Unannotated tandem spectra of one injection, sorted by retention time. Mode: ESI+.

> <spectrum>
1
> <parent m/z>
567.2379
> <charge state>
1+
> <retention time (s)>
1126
#;Mass;I [%]
1;267.1625;19
2;277.1837;21
3;285.1733;24
4;295.1945;11
5;308.2262;11
6;509.2777;100

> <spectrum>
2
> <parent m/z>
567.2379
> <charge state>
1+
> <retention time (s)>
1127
#;Mass;I [%]
1;509.2739;100
2;548.4302;5
3;549.3759;19

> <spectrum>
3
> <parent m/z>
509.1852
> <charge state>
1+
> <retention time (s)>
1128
#;Mass;I [%]
1;147.1166;5
2;159.0802;31
3;175.0154;4
4;184.0730;100
5;197.0781;11
6;203.1461;5
7;223.0515;82
8;241.0621;30
9;313.2718;4
10;321.0284;25
11;367.2849;6
12;368.2877;52
13;397.0593;35
14;453.1224;41
15;453.2159;6
16;509.1848;73

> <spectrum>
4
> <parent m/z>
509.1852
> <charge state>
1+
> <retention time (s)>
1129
#;Mass;I [%]
1;183.9797;6
2;368.2564;13
3;453.0981;100
4;491.4253;5

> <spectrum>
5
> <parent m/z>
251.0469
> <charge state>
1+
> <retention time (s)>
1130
#;Mass;I [%]
1;117.0757;5
2;123.1334;7
3;149.1157;6
4;165.2075;4
5;175.0277;22
6;179.1818;7
7;209.1212;4
8;215.2208;4
9;222.9619;5
10;232.0224;11
11;233.1350;100
12;234.0220;5

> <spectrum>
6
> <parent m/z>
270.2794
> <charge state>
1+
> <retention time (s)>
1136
#;Mass;I [%]
1;109.1117;6
2;137.0722;8
3;158.0417;100
4;199.1342;6
5;208.1952;8
6;211.1073;9
7;212.0497;12
8;215.1350;8
9;220.2764;7
10;224.1137;17
11;226.2045;9
12;234.2433;33
13;235.1689;7
14;235.8033;6
15;242.2192;10
16;242.9966;7
17;252.2221;93
18;253.1458;56

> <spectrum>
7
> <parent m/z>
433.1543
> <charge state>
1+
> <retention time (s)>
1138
#;Mass;I [%]
1;215.0759;9
2;222.9664;5
3;244.9725;8
4;271.1960;10
5;279.0380;24
6;320.9448;31
7;322.8563;7
8;335.1201;87
9;377.0326;100

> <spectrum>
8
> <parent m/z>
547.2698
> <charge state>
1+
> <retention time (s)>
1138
#;Mass;I [%]
1;319.2202;4
2;419.1476;4
3;459.3980;5
4;466.3801;6
5;485.8683;4
6;487.1840;14
7;491.1041;67
8;503.1779;5
9;506.0353;8
10;511.2753;7
11;528.3492;6
12;529.3664;100
13;530.4073;67
14;538.1735;8
15;539.0421;5

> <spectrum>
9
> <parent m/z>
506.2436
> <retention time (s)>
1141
#;Mass;I [%]
1;250.2255;7
2;365.2406;8
3;433.0778;6
4;446.2644;6
5;488.3156;26
6;489.1915;100
7;497.6501;6

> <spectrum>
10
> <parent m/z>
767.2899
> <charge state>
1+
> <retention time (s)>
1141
#;Mass;I [%]
1;273.1798;13
2;399.0772;58
3;415.1085;26
4;417.0873;7
5;433.1192;100
6;767.2886;63

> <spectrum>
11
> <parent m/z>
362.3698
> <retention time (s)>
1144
#;Mass;I [%]
1;119.0856;22
2;120.0889;22
3;121.0922;4
4;240.2684;3
5;241.2719;11
6;242.2751;7
7;362.3691;100

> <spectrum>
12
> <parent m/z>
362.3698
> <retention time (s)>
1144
#;Mass;I [%]
1;118.9938;36
2;120.0175;33
3;121.0703;8
4;240.2233;28
5;241.2153;100
6;242.2181;86
7;243.2077;8

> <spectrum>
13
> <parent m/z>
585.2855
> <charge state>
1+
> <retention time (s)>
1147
#;Mass;I [%]
1;371.1838;23
2;372.1963;10
3;525.1782;4
4;527.1946;4
5;567.4088;100
6;568.4228;70

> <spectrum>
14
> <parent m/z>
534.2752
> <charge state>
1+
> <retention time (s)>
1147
#;Mass;I [%]
1;244.9969;22
2;321.0285;21
3;377.0909;49
4;433.1535;100

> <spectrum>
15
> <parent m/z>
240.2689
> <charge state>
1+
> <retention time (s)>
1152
#;Mass;I [%]
1;98.9459;38
2;133.0444;19
3;150.1161;21
4;163.1094;22
5;170.1634;21
6;177.0467;19
7;178.1891;28
8;181.0779;73
9;195.8405;12
10;198.0447;17
11;212.1121;25
12;222.1373;100
13;223.1519;53

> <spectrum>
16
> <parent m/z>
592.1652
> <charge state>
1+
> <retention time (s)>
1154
#;Mass;I [%]
1;495.1577;9
2;536.0641;36
3;551.1235;100
4;573.4067;4
5;574.3954;18
6;575.3502;8

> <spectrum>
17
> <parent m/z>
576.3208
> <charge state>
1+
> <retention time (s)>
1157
#;Mass;I [%]
1;413.3212;7
2;433.2234;52
3;446.3228;6
4;447.2853;6
5;516.2473;13
6;517.3650;7
7;518.3843;17
8;520.2695;10
9;531.3898;13
10;532.7748;9
11;540.2827;10
12;541.3481;25
13;557.8381;26
14;558.5023;66
15;559.3948;100
16;564.8145;7
17;567.2184;9
18;568.3387;9

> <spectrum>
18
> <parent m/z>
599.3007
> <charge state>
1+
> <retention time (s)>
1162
#;Mass;I [%]
1;383.4103;19
2;479.4225;20
3;487.9423;33
4;509.3116;23
5;510.0475;22
6;514.2234;23
7;518.0582;14
8;521.9511;14
9;538.8813;14
10;541.2983;20
11;543.1276;15
12;554.8306;17
13;556.6754;15
14;557.6953;22
15;581.3102;100
16;582.2884;38
17;590.6296;38
18;594.5637;15

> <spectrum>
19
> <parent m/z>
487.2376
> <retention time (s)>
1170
#;Mass;I [%]
1;217.0336;4
2;235.0444;55
3;281.0008;100
4;431.1915;11
5;469.3344;5

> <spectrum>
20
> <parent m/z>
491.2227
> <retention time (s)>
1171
#;Mass;I [%]
1;371.2185;7
2;377.3346;8
3;378.1738;27
4;379.1906;44
5;403.1190;9
6;429.4811;8
7;431.2986;10
8;433.4962;10
9;434.1926;31
10;435.2574;100
11;445.2067;16
12;446.4674;9
13;447.2164;4
14;455.2284;8
15;456.3329;4
16;472.8434;20
17;473.5040;31
18;474.8381;25

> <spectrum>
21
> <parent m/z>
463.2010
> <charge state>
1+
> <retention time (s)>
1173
#;Mass;I [%]
1;179.0805;5
2;256.9221;100
3;311.1989;4
4;353.1320;6
5;367.2690;11
6;375.1197;11
7;407.2182;5
8;431.1157;33
9;445.2441;15
10;446.2393;6

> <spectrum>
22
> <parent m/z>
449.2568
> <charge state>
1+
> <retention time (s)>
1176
#;Mass;I [%]
1;97.0050;8
2;117.0100;100
3;147.0206;42
4;149.0357;11
5;165.0308;28
6;179.0463;13
7;197.0572;8
8;210.9911;6
9;213.0072;14
10;243.0179;74
11;260.9920;34
12;297.1143;5
13;331.0822;5
14;337.0239;22
15;361.0948;10
16;391.3672;4
17;393.0852;49
18;417.1592;17

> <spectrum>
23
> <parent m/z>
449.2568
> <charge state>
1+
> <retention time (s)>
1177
#;Mass;I [%]
1;242.9319;100
2;391.2722;5
3;393.1606;70
4;394.2592;4
5;403.3633;4
6;417.2090;27
7;431.3091;50
8;432.3410;6

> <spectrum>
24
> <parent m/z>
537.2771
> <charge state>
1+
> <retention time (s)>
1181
#;Mass;I [%]
1;167.0164;6
2;193.0140;23
3;223.0795;4
4;281.1074;5
5;295.0525;43
6;297.1049;13
7;309.1697;7
8;313.1236;15
9;321.0952;13
10;399.1551;100
11;417.2231;14
12;479.1753;5
13;504.1429;11
14;519.3412;23
15;520.1610;32

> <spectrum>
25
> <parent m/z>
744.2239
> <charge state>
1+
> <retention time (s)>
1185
#;Mass;I [%]
1;184.0754;8
2;659.1733;30
3;684.6731;5
4;685.4379;7
5;686.3177;6
6;708.7000;6
7;717.1931;100
8;725.6404;13
9;726.5504;7
10;727.5559;10
11;735.3043;5

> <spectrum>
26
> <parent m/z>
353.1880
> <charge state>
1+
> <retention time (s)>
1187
#;Mass;I [%]
1;159.0830;35
2;165.0737;6
3;185.1834;18
4;205.1995;8
5;207.1692;6
6;215.1552;100
7;223.1006;23
8;235.2820;7
9;237.1061;9
10;241.1706;9
11;254.1473;8
12;262.2541;6
13;279.1628;25
14;293.1683;7
15;297.1420;67
16;311.2987;9
17;335.1910;95
18;336.2623;8

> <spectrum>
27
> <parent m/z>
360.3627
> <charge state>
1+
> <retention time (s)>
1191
#;Mass;I [%]
1;119.0644;12
2;240.2593;27
3;241.2872;3
4;360.3597;100

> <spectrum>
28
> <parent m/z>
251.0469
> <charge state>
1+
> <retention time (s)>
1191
#;Mass;I [%]
1;117.0661;16
2;141.1039;4
3;149.0570;7
4;175.0510;22
5;191.1757;9
6;193.1891;7
7;205.1816;4
8;215.0780;8
9;223.1092;7
10;233.1326;100

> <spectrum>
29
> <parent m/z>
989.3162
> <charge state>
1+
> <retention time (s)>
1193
#;Mass;I [%]
1;525.1434;33
2;526.1335;36
3;527.0841;100

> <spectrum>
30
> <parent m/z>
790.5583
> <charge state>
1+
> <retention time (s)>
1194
#;Mass;I [%]
1;184.2243;10
2;397.3330;8
3;441.9760;8
4;520.2767;7
5;532.7922;9
6;585.0515;8
7;591.4294;29
8;596.6989;9
9;605.6365;100
10;627.4174;13
11;650.3759;9
12;705.0168;19
13;728.3759;8
14;730.1978;27
15;731.6022;38
16;732.3325;17
17;772.4604;56
18;773.5697;47

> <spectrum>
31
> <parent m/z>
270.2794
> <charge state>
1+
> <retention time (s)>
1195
#;Mass;I [%]
1;124.0946;5
2;151.1657;5
3;155.1494;7
4;158.1741;100
5;161.0934;4
6;189.1768;6
7;209.1456;10
8;210.1248;8
9;211.0040;5
10;213.1031;6
11;214.0403;12
12;229.1203;4
13;234.2699;11
14;238.2491;46
15;242.2197;8
16;252.2114;82
17;253.1035;53

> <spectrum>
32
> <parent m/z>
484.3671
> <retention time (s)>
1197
#;Mass;I [%]
1;104.0580;100
2;105.0705;24
3;424.2072;10
4;425.1773;4
5;465.4554;7
6;466.3338;24
7;467.3329;25
8;475.8821;33

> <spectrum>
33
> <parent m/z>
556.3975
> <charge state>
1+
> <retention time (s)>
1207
#;Mass;I [%]
1;229.0257;8
2;283.2397;28
3;297.2500;17
4;371.1833;17
5;411.3968;9
6;415.3162;34
7;451.3350;10
8;469.3082;11
9;496.2124;26
10;497.3270;13
11;498.2204;8
12;513.4399;8
13;519.3660;10
14;520.2752;11
15;521.3157;14
16;538.3410;50
17;539.3844;100
18;547.2803;16

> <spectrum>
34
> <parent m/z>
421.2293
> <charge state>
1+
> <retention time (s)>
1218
#;Mass;I [%]
1;266.2840;22
2;267.2873;16
3;309.1039;26
4;365.1664;100

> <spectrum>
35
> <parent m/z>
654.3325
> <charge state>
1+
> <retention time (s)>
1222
#;Mass;I [%]
1;360.1337;4
2;564.9755;4
3;569.1519;5
4;577.9894;8
5;594.3896;13
6;610.4025;5
7;619.5291;6
8;636.5130;23
9;637.4078;100
10;638.1237;5
11;645.9276;5

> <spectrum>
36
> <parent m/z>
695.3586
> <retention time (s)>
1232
#;Mass;I [%]
1;233.1071;13
2;503.2036;15
3;532.4107;10
4;549.2133;11
5;552.3318;13
6;575.2027;13
7;610.0037;13
8;633.4279;9
9;634.4399;10
10;649.4318;10
11;651.1509;14
12;652.1069;15
13;659.0706;16
14;662.5187;10
15;676.8383;38
16;677.5976;64
17;678.5607;17
18;686.4828;100

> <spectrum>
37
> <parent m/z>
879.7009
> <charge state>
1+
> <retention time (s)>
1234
#;Mass;I [%]
1;311.2773;13
2;360.3481;30
3;527.1652;20
4;601.4065;12
5;634.3597;13
6;734.7972;13
7;794.2333;16
8;814.4634;16
9;820.4637;19
10;821.4017;26
11;835.3253;18
12;836.3606;22
13;843.3140;14
14;849.2437;16
15;861.5253;100
16;862.5042;44
17;864.9053;16
18;871.1591;23

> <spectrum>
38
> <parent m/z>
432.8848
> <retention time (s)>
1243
#;Mass;I [%]
1;208.9525;9
2;210.9761;9
3;318.8629;12
4;320.8914;100
5;322.8466;78
6;415.2770;14

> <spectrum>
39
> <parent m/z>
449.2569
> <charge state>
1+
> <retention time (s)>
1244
#;Mass;I [%]
1;116.9668;3
2;239.0768;4
3;243.0795;24
4;337.2139;3
5;375.1535;5
6;389.1031;6
7;391.3271;5
8;393.1681;36
9;405.1028;8
10;407.4447;4
11;408.0996;3
12;413.2248;3
13;417.2381;5
14;421.3925;4
15;431.3203;61
16;432.2527;14
17;432.8556;4
18;449.2618;100

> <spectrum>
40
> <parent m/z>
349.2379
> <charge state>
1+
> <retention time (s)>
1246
#;Mass;I [%]
1;123.0921;68
2;137.0896;19
3;149.1814;28
4;177.1972;56
5;195.0570;100
6;212.2132;53
7;253.0464;34
8;259.1044;40
9;273.0897;14
10;278.9409;28
11;290.9474;14
12;305.0356;14
13;332.3846;70

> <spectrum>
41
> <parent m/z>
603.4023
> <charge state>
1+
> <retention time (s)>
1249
#;Mass;I [%]
1;319.9341;17
2;417.0251;19
3;449.2975;19
4;468.2720;20
5;490.2750;20
6;517.8370;32
7;518.4739;20
8;529.2982;18
9;543.2657;18
10;545.3094;29
11;556.2491;24
12;560.2697;19
13;567.5098;22
14;568.5312;18
15;573.4034;20
16;585.3854;100
17;586.3406;36
18;594.4419;24

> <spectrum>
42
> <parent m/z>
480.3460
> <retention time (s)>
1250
#;Mass;I [%]
1;104.1267;3
2;181.0184;3
3;239.1429;1
4;240.1698;6
5;273.1062;1
6;339.3245;2
7;417.4492;1
8;420.1961;2
9;421.3483;2
10;422.3327;1
11;425.1269;2
12;435.3188;2
13;461.8057;3
14;462.4782;10
15;463.3769;10
16;471.8986;4
17;474.7710;1
18;480.3509;100

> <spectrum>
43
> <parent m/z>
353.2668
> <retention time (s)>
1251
#;Mass;I [%]
1;109.0822;9
2;137.1198;12
3;151.1073;18
4;177.1489;11
5;197.2087;16
6;207.0663;10
7;271.1814;10
8;283.0611;32
9;287.3133;25
10;293.0279;22
11;295.3023;33
12;306.2981;14
13;307.3031;11
14;310.0282;12
15;317.2043;36
16;335.2465;100
17;336.3432;26
18;344.0979;12

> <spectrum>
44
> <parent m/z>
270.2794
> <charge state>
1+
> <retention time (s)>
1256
#;Mass;I [%]
1;71.1024;5
2;158.0928;100
3;159.0447;12
4;171.1158;7
5;196.1087;5
6;209.9779;10
7;211.1568;5
8;220.1923;7
9;223.1172;5
10;224.1524;6
11;225.0558;6
12;227.0624;5
13;228.1083;9
14;238.1479;4
15;242.2611;7
16;252.1970;84
17;253.2002;61

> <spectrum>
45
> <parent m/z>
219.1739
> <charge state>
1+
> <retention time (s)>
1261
#;Mass;I [%]
1;93.0598;12
2;96.9514;14
3;137.0854;9
4;163.0972;47
5;177.1249;22
6;178.0368;36
7;191.1874;8
8;201.1920;31
9;203.1379;100

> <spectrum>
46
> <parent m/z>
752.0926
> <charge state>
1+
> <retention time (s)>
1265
#;Mass;I [%]
1;171.0296;5
2;653.5505;15
3;691.4683;8
4;693.3922;4
5;733.4196;21
6;734.9698;100
7;735.8008;5

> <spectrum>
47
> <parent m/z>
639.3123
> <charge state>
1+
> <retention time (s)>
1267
#;Mass;I [%]
1;393.0859;5
2;394.0889;8
3;395.0912;6
4;526.1830;15
5;527.1856;33
6;582.2456;20
7;583.2481;100
8;639.3110;15

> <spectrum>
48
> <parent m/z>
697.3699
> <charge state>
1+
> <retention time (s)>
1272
#;Mass;I [%]
1;147.1172;7
2;227.0675;4
3;249.2688;4
4;309.0645;4
5;337.0227;30
6;393.0868;47
7;404.3278;4
8;447.3206;5
9;469.1084;19
10;470.1116;4
11;525.1772;74
12;581.2427;100
13;582.2356;5
14;637.2795;5
15;655.8998;4

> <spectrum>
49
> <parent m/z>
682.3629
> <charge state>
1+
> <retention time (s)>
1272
#;Mass;I [%]
1;525.1804;14
2;581.2422;100
3;637.3048;51

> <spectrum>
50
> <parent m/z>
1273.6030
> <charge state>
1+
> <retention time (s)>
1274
#;Mass;I [%]
1;525.2239;15
2;581.2380;36
3;637.3303;100

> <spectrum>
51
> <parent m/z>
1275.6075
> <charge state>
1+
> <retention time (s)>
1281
#;Mass;I [%]
1;525.2286;17
2;526.2368;19
3;527.2019;9
4;581.3118;21
5;582.2603;30
6;583.3026;21
7;637.4331;54
8;638.3812;100
9;639.3390;77
10;957.4525;6
11;1239.7681;4

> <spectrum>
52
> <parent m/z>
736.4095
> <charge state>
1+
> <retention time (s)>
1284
#;Mass;I [%]
1;100.1122;100

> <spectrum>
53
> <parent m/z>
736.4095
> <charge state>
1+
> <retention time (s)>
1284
#;Mass;I [%]
1;437.4941;6
2;549.3135;8
3;637.5461;5
4;641.6831;6
5;659.3163;8
6;660.7625;5
7;663.1727;18
8;676.3251;5
9;681.2408;47
10;691.9883;6
11;716.4021;6
12;718.3228;5
13;719.2935;100
14;729.7742;4

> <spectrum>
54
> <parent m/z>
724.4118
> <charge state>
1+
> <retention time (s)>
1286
#;Mass;I [%]
1;209.1681;22
2;442.3994;48
3;509.1247;18
4;515.9490;24
5;522.4406;17
6;581.7007;23
7;614.2767;15
8;626.5200;34
9;637.6257;52
10;657.3088;34
11;659.5159;100
12;660.3650;43
13;664.0054;28
14;677.0515;44
15;680.1493;17
16;697.4419;26
17;707.5325;74
18;713.2473;17

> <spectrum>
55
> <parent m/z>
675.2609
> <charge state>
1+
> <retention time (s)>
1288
#;Mass;I [%]
1;129.0911;9
2;184.0736;7
3;451.0860;8
4;507.1483;34
5;525.1632;10
6;526.1626;5
7;563.2111;100
8;619.2708;8
9;675.2587;13

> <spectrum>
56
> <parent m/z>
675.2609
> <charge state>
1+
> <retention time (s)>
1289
#;Mass;I [%]
1;597.5399;13
2;600.3445;9
3;613.3770;5
4;619.2843;100
5;640.1973;8
6;647.1151;15

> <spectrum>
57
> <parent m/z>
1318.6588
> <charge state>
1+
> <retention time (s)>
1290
#;Mass;I [%]
1;659.2896;34
2;681.2681;12
3;727.3904;5
4;937.3071;36
5;998.4655;19
6;1103.9062;11
7;1262.5690;59
8;1274.2013;26
9;1275.4409;29
10;1278.9205;100
11;1296.5237;55
12;1301.2698;50

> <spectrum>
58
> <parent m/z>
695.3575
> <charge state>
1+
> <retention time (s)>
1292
#;Mass;I [%]
1;487.4137;9
2;552.3568;8
3;567.9686;20
4;575.4678;9
5;578.2549;9
6;636.3384;16
7;637.2838;33
8;654.3790;15
9;656.2652;13
10;657.0745;13
11;659.3839;18
12;660.9713;16
13;675.0321;30
14;677.0281;10
15;677.6329;16
16;678.6249;23
17;686.7107;100
18;687.6810;12

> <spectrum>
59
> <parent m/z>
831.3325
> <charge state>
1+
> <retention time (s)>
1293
#;Mass;I [%]
1;184.0730;100
2;185.0771;12
3;223.8977;4
4;294.2311;4
5;366.7641;4
6;469.1020;6
7;525.1722;14
8;542.4056;4
9;557.9017;4
10;661.1797;5
11;771.3443;4

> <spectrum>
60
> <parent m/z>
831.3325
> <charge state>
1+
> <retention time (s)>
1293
#;Mass;I [%]
1;490.9373;17
2;518.2589;40
3;568.1565;26
4;575.3839;26
5;592.3766;33
6;639.0787;20
7;659.4197;62
8;699.5117;25
9;709.5094;40
10;725.9379;100
11;758.1757;46
12;759.4385;21
13;778.9349;46
14;789.5192;40
15;796.6918;50
16;813.3263;96
17;815.8328;15

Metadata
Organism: Homo sapiens
MS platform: LTQ Orbitrap Velos
Sample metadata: time: 0 h; method: lipidomics LC-MS/MS, positive mode, C18 column, LTQ Orbitrap Velos; material: cultured lung cells, lipid extract; treatment: pandemic H1N1 influenza virus (Cal04); strain: Calu-3; extract: MPLEx chloroform/methanol, organic phase (lipids)
Data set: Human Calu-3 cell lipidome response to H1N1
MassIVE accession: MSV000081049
